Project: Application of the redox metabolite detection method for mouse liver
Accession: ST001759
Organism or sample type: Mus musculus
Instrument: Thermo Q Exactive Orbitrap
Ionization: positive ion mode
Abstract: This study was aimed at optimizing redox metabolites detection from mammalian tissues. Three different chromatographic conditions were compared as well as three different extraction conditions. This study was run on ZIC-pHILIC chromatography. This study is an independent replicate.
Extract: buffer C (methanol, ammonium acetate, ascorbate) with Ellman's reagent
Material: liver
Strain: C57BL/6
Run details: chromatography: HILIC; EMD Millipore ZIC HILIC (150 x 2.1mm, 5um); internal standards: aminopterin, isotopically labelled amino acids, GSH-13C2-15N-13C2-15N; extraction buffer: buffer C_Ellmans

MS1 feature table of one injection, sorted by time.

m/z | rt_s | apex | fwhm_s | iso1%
157.134 | 671 | 2.5e4 | 9 | -
90.091 | 673 | 1.6e5 | 35 | -
646.077 | 673 | 1.3e5 | 11 | -
104.111 | 673 | 1.2e5 | 20 | -
766.064 | 673 | 1.1e5 | 15 | -
624.094 | 673 | 8.8e4 | 11 | -
561.082 | 673 | 7.2e4 | 31 | -
668.059 | 673 | 4.1e4 | 11 | -
105.113 | 673 | 4.0e4 | 28 | -
115.112 | 673 | 3.8e4 | 57 | -
375.114 | 673 | 3.6e4 | 9 | -
327.078 | 673 | 3.6e4 | 63 | -
408.272 | 673 | 3.6e4 | 42 | -
72.081 | 673 | 3.2e4 | 13 | -
185.077 | 673 | 2.9e4 | 11 | -
142.086 | 673 | 2.8e4 | 13 | -
372.066 | 673 | 2.6e4 | 20 | -
158.118 | 673 | 2.3e4 | 9 | -
460.269 | 673 | 2.2e4 | 13 | -
372.545 | 675 | 1.6e5 | 18 | 45
333.058 | 675 | 9.2e4 | 18 | -
140.995 | 675 | 4.3e4 | 11 | -
271.105 | 675 | 3.9e4 | 11 | -
150.027 | 675 | 3.5e4 | 103 | -
424.363 | 675 | 3.4e4 | 24 | -
351.069 | 675 | 3.4e4 | 13 | -
229.235 | 675 | 3.3e4 | 46 | -
125.096 | 675 | 3.1e4 | 15 | -
253.180 | 675 | 2.7e4 | 28 | -
535.005 | 675 | 2.6e4 | 11 | -
96.957 | 675 | 2.6e4 | 11 | -
198.113 | 675 | 2.3e4 | 9 | -
98.984 | 677 | 1.4e5 | 20 | -
543.049 | 677 | 1.1e5 | 13 | -
306.094 | 677 | 9.9e4 | 13 | -
521.067 | 677 | 9.6e4 | 11 | -
298.993 | 677 | 9.2e4 | 13 | -
565.031 | 677 | 7.3e4 | 11 | -
109.028 | 677 | 4.4e4 | 13 | -
128.042 | 677 | 3.8e4 | 13 | -
280.105 | 677 | 3.1e4 | 9 | -
227.116 | 677 | 3.0e4 | 15 | -
115.075 | 677 | 2.4e4 | 15 | -
427.095 | 680 | 9.3e4 | 13 | -
360.996 | 680 | 8.1e4 | 13 | -
402.978 | 680 | 7.6e4 | 18 | -
340.010 | 680 | 7.4e4 | 15 | -
205.118 | 680 | 6.3e4 | 13 | -
277.103 | 680 | 5.9e4 | 9 | -
313.064 | 680 | 5.0e4 | 11 | -
319.161 | 680 | 4.6e4 | 11 | -
513.023 | 680 | 4.6e4 | 15 | -
379.085 | 680 | 3.2e4 | 9 | -
225.196 | 680 | 3.1e4 | 15 | -
117.102 | 680 | 3.1e4 | 81 | -
326.982 | 680 | 3.0e4 | 11 | -
320.975 | 680 | 3.0e4 | 11 | -
186.185 | 680 | 2.9e4 | 15 | -
105.104 | 682 | 7.0e4 | 26 | -
305.134 | 682 | 6.7e4 | 11 | -
424.960 | 682 | 6.5e4 | 18 | -
205.155 | 682 | 4.8e4 | 18 | -
132.077 | 682 | 4.5e4 | 13 | -
291.082 | 682 | 4.0e4 | 9 | -
226.159 | 682 | 3.8e4 | 50 | -
187.000 | 682 | 3.7e4 | 20 | -
220.182 | 682 | 3.7e4 | 26 | -
437.345 | 682 | 3.6e4 | 44 | -
358.980 | 682 | 3.4e4 | 18 | -
336.311 | 682 | 3.4e4 | 18 | -
230.964 | 682 | 3.3e4 | 13 | -
127.075 | 682 | 3.0e4 | 59 | -
327.253 | 682 | 2.9e4 | 11 | -
252.159 | 682 | 2.6e4 | 15 | -
182.085 | 684 | 5.0e4 | 24 | -
438.379 | 684 | 4.7e4 | 149 | -
177.091 | 684 | 3.9e4 | 18 | -
465.377 | 684 | 3.7e4 | 44 | -
394.352 | 684 | 3.6e4 | 24 | -
655.169 | 684 | 3.6e4 | 9 | -
141.091 | 684 | 3.6e4 | 46 | -
156.138 | 684 | 3.4e4 | 35 | -
340.267 | 684 | 3.2e4 | 18 | -
157.080 | 684 | 2.9e4 | 18 | -
305.268 | 684 | 2.6e4 | 9 | -
220.133 | 684 | 2.4e4 | 18 | -
582.061 | 686 | 9.3e4 | 31 | -
104.111 | 686 | 8.5e4 | 20 | -
233.124 | 686 | 7.0e4 | 13 | -
768.080 | 686 | 6.2e4 | 13 | -
664.462 | 686 | 4.6e4 | 87 | -
415.211 | 686 | 4.2e4 | 105 | -
417.040 | 686 | 3.6e4 | 42 | -
758.220 | 686 | 3.5e4 | 26 | -
183.102 | 686 | 3.5e4 | 22 | -
186.149 | 686 | 3.4e4 | 35 | -
208.982 | 686 | 3.4e4 | 15 | -
398.933 | 686 | 3.3e4 | 18 | -
512.416 | 686 | 3.3e4 | 18 | -
312.167 | 686 | 3.2e4 | 35 | -
